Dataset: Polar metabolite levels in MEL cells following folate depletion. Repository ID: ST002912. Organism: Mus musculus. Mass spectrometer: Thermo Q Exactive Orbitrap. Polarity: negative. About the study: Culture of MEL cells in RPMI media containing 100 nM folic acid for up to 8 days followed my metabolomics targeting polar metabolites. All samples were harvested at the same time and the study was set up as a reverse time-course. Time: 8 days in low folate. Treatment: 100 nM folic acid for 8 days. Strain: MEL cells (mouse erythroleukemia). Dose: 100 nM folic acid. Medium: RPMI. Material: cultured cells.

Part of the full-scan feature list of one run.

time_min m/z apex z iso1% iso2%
2.77 73.030 9.7e4 - - -
2.77 279.125 2.4e4 - - -
2.80 289.094 1.2e5 - - -
2.80 206.013 8.2e4 - - -
2.80 296.083 5.4e4 - - -
2.80 192.067 4.1e4 - - -
2.80 262.059 2.7e4 - - -
2.80 150.056 2.4e4 - - -
2.82 204.052 3.0e5 - - -
2.82 298.944 1.8e5 - - -
2.82 267.048 4.7e4 - - -
2.82 112.004 3.2e4 - - -
2.82 241.120 3.0e4 - - -
2.82 323.151 2.4e4 - - -
2.85 115.040 3.3e5 - - -
2.85 72.009 1.5e5 - - -
2.85 356.173 6.6e4 - - -
2.85 240.029 3.5e4 - - -
2.85 229.072 3.3e4 - - -
2.85 211.062 3.2e4 - - -
2.85 254.068 3.0e4 - - -
2.85 220.147 2.9e4 - - -
2.85 220.084 2.6e4 - - -
2.85 309.281 2.6e4 - - -
2.85 185.046 2.5e4 - - -
2.85 213.114 2.5e4 - - -
2.85 86.025 2.4e4 - - -
2.87 84.009 3.0e5 - - -
2.87 233.104 1.4e5 - - -
2.87 102.020 4.0e4 - - -
2.87 299.150 2.5e4 - - -
2.87 229.145 2.4e4 - - -
2.90 96.978 3.6e5 - - -
2.90 178.051 2.7e4 - - -
2.92 141.020 8.3e4 - - -
2.92 188.093 6.9e4 - - -
2.92 157.051 6.3e4 - - -
2.92 148.026 3.3e4 - - -
2.92 185.040 3.1e4 - - -
2.92 381.233 2.6e4 - - -
2.92 385.095 2.6e4 - - -
2.97 188.987 7.0e4 - - -
2.97 323.581 2.8e4 - - -
2.97 170.102 2.5e4 - - -
2.97 96.009 2.4e4 - - -
3.00 179.057 2.4e4 - - -
3.00 212.021 2.4e4 - - -
3.02 190.055 2.2e5 - - -
3.02 133.087 8.1e4 - - -
3.02 292.047 3.3e4 - - -
3.02 275.169 3.1e4 - - -
3.02 108.996 3.1e4 - - -
3.02 172.041 2.5e4 - - -
3.04 121.077 7.9e4 - - -
3.04 273.092 7.9e4 - - -
3.04 158.083 7.8e4 - - -
3.04 85.066 4.5e4 - - -
3.04 121.025 4.2e4 - - -
3.04 196.011 4.0e4 - - -
3.04 227.166 2.6e4 - - -
3.07 194.906 2.7e5 - - -
3.07 448.214 5.3e4 - - -
3.07 91.040 3.9e4 - - -
3.07 460.177 3.3e4 - - -
3.07 105.056 2.9e4 - - -
3.07 157.015 2.9e4 - - -
3.07 257.079 2.4e4 - - -
3.09 98.949 9.8e4 - - -
3.09 243.161 6.8e4 - - -
3.09 195.906 5.7e4 - - -
3.09 160.970 2.6e4 - - -
3.09 165.079 2.5e4 - - -
3.12 223.603 3.8e4 - - -
3.12 100.946 3.6e4 - - -
3.14 128.036 4.0e5 - - -
3.14 121.034 4.0e4 - - -
3.14 401.072 3.1e4 - - -
3.17 133.992 3.5e4 - - -
3.17 95.006 2.8e4 - - -
3.17 79.957 2.8e4 - - -
3.17 95.025 2.4e4 - - -
3.17 323.151 2.4e4 - - -
3.19 375.032 1.3e5 1 26 -
3.19 131.035 1.3e5 - - -
3.19 391.006 3.3e4 - - -
3.19 78.967 3.0e4 - - -
3.19 260.130 2.4e4 - - -
3.21 161.046 4.0e5 1 9 -
3.21 205.036 3.8e5 1 8 -
3.21 186.114 1.5e5 1 13 -
3.21 114.936 1.0e5 - - -
3.21 146.966 4.6e4 - - -
3.21 162.903 4.3e4 - - -
3.21 379.053 3.6e4 - - -
3.21 173.046 3.3e4 - - -
3.21 201.125 3.1e4 - - -
3.21 164.900 2.9e4 - - -
3.21 395.391 2.9e4 - - -
3.21 96.009 2.8e4 - - -
3.21 238.010 2.6e4 - - -
3.24 127.030 3.8e5 - - -
3.24 176.021 2.2e5 2 23 -
3.24 314.031 8.2e4 - - -
3.26 176.039 2.0e5 - - -
3.26 125.036 8.4e4 - - -
3.26 125.047 4.0e4 - - -
3.26 215.039 3.6e4 - - -
3.26 317.115 3.1e4 - - -
3.26 310.879 3.0e4 - - -
3.26 164.021 2.8e4 - - -
3.26 129.039 2.8e4 - - -
3.26 132.049 2.7e4 - - -
3.26 212.166 2.5e4 - - -
3.26 415.025 2.5e4 - - -
3.29 96.978 4.1e5 - - -
3.29 146.028 4.2e4 - - -
3.29 129.024 3.5e4 - - -
3.29 341.197 3.4e4 - - -
3.29 95.986 3.2e4 - - -
3.29 116.983 2.9e4 - - -
3.31 130.015 3.2e5 - - -
3.31 220.937 8.1e4 - - -
3.31 316.027 3.8e4 - - -
3.31 460.332 3.6e4 - - -
3.31 174.013 3.0e4 - - -
3.31 189.077 3.0e4 - - -
3.31 148.953 2.6e4 - - -
3.31 353.344 2.4e4 - - -
3.34 153.042 3.6e4 - - -
3.34 251.130 2.5e4 - - -
3.36 87.045 3.1e5 - - -
3.36 145.015 2.9e5 - - -
3.36 229.039 2.5e4 - - -
3.36 141.056 2.4e4 - - -
3.39 182.989 4.2e4 - - -
3.39 295.208 2.6e4 - - -
3.41 130.932 1.1e5 - - -
3.41 227.104 4.2e4 - - -
3.41 238.073 3.2e4 - - -
3.41 257.925 3.2e4 - - -
3.41 133.042 2.5e4 - - -
3.41 102.990 2.5e4 - - -
3.44 257.031 1.5e5 - - -
3.44 152.987 4.5e4 - - -
3.44 260.929 3.4e4 - - -
3.44 179.072 2.5e4 - - -
3.46 129.024 4.2e4 - - -
3.46 146.046 2.4e4 - - -
3.48 96.978 4.3e5 - - -
3.48 145.051 1.5e5 - - -
3.48 114.937 1.4e5 - - -
3.48 392.121 1.0e5 - - -
3.48 129.015 4.1e4 - - -
3.48 125.025 2.8e4 - - -
3.48 360.890 2.8e4 - - -
3.48 189.041 2.6e4 - - -
3.48 267.091 2.5e4 - - -
3.48 323.151 2.5e4 - - -
3.51 183.067 6.6e4 - - -
3.51 169.000 4.3e4 - - -
3.51 180.016 2.9e4 - - -
3.51 88.049 2.8e4 - - -
3.51 239.093 2.8e4 - - -
3.53 220.029 9.3e4 - - -
3.53 297.281 2.3e4 - - -
3.56 244.048 4.6e4 - - -
3.56 383.061 3.3e4 - - -
3.56 342.168 2.6e4 - - -
3.56 336.871 2.5e4 - - -
3.58 98.025 5.1e5 - - -
3.58 87.045 5.0e5 - - -
3.58 290.064 3.5e5 1 11 -
3.58 255.089 2.5e5 1 16 -
3.58 263.045 2.0e5 - - -
3.58 265.042 7.2e4 - - -
3.58 281.090 6.6e4 - - -
3.58 192.104 2.9e4 - - -
3.58 208.066 2.7e4 - - -
3.58 145.984 2.5e4 - - -
3.61 311.051 7.6e4 - - -
3.61 112.017 4.3e4 - - -
3.61 434.198 4.2e4 - - -
3.61 265.024 3.9e4 - - -
3.61 132.868 3.0e4 - - -
3.63 227.068 4.5e5 1 10 -
3.63 249.050 1.8e5 - - -
3.63 153.067 3.4e4 - - -
3.63 204.034 3.2e4 - - -
3.63 203.020 3.0e4 - - -
3.63 293.040 2.6e4 - - -
3.63 175.062 2.5e4 - - -
3.65 268.047 8.3e4 - - -
3.65 138.056 6.7e4 - - -
3.65 231.136 4.3e4 - - -
3.65 212.021 3.2e4 - - -
3.65 135.057 2.9e4 - - -
3.65 127.015 2.4e4 - - -
3.68 122.968 4.9e5 - - -
3.68 150.056 1.3e5 - - -
3.68 227.141 6.2e4 - - -
